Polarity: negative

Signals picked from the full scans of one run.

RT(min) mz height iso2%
4.05 112.988 8.1e0 -
4.05 352.856 7.1e0 -
4.07 879.317 2.0e1 -
4.07 519.198 1.8e1 -
4.08 381.086 1.4e1 -
4.08 145.931 1.0e1 -
4.08 507.161 1.2e1 -
4.09 756.199 3.6e1 -
4.09 178.844 3.0e0 -
4.10 447.060 2.6e1 -
4.10 183.017 2.0e1 -
4.10 521.193 5.1e0 -
4.11 585.194 1.6e1 -
4.12 102.949 2.8e1 -
4.12 206.975 1.2e1 -
4.12 134.986 8.6e0 -
4.12 100.928 6.1e0 -
4.13 741.238 1.6e1 -
4.13 535.188 1.4e1 -
4.13 146.945 1.1e1 -
4.13 295.078 1.1e1 -
4.13 174.879 1.1e1 -
4.13 729.260 4.1e0 -
4.14 159.896 4.1e0 -
4.15 567.643 3.6e1 -
4.15 223.058 1.8e1 -
4.15 658.168 1.4e1 -
4.15 697.606 9.1e0 -
4.16 1395.278 2.7e1 -
4.16 574.076 9.1e0 -
4.16 1441.239 4.1e0 -
4.17 576.143 2.8e1 -
4.17 572.590 2.6e1 -
4.17 449.058 6.1e0 -
4.18 385.118 2.0e1 -
4.19 447.051 2.3e1 -
4.19 477.073 2.1e1 -
4.19 115.920 1.4e1 -
4.19 663.668 9.1e0 -
4.19 451.019 6.1e0 -
4.20 163.039 2.1e1 -
4.20 115.003 2.1e1 -
4.20 133.014 2.0e1 -
4.21 469.972 2.5e1 -
4.21 741.224 2.4e1 -
4.21 1371.322 1.2e1 -
4.22 438.181 2.6e1 -
4.22 149.025 2.1e1 -
4.22 134.988 1.2e1 -
4.22 695.244 1.1e1 -
4.25 682.047 2.2e1 -
4.25 385.126 1.3e1 -
4.26 691.106 3.1e1 -
4.26 1342.335 1.3e1 -
4.27 402.091 3.5e1 -
4.27 739.099 7.1e0 -
4.27 178.845 4.1e0 -
4.28 202.052 2.9e1 -
4.28 161.044 2.3e1 -
4.28 116.049 2.1e1 -
4.28 422.021 1.7e1 -
4.28 688.074 1.3e1 -
4.28 826.246 1.3e1 -
4.29 496.064 1.7e1 -
4.30 447.045 2.5e1 -
4.30 711.101 9.1e0 -
4.30 236.125 6.1e0 -
4.30 1360.344 3.3e1 -
4.30 662.198 2.6e1 -
4.32 581.190 2.2e1 -
4.32 162.983 1.1e1 -
4.32 190.871 4.1e0 -
4.36 146.943 8.1e0 -
4.36 795.257 1.2e1 -
4.37 441.285 2.3e1 -
4.37 112.986 1.0e1 -
4.39 385.191 3.6e1 -
4.39 531.102 1.2e1 -
4.40 145.933 1.6e1 -
4.40 623.263 7.1e0 -
4.40 100.932 5.8e0 -
4.41 361.168 1.8e1 -
4.41 161.048 4.1e0 -
4.41 173.870 1.1e1 -
4.41 162.986 9.1e0 -
4.43 101.020 4.1e0 -
4.46 103.918 1.1e1 -
4.46 811.320 7.1e0 -
4.46 117.937 5.4e0 -
4.47 631.244 1.4e1 -
4.47 195.066 3.0e0 -
4.47 828.309 2.6e1 -
4.47 633.244 2.0e1 -
4.47 815.311 1.4e1 -
4.47 850.266 1.1e1 -
4.49 100.934 6.1e0 -
4.51 152.894 1.6e1 -
4.51 565.042 1.0e1 -
4.51 636.177 5.1e0 -
4.52 550.986 2.2e1 -
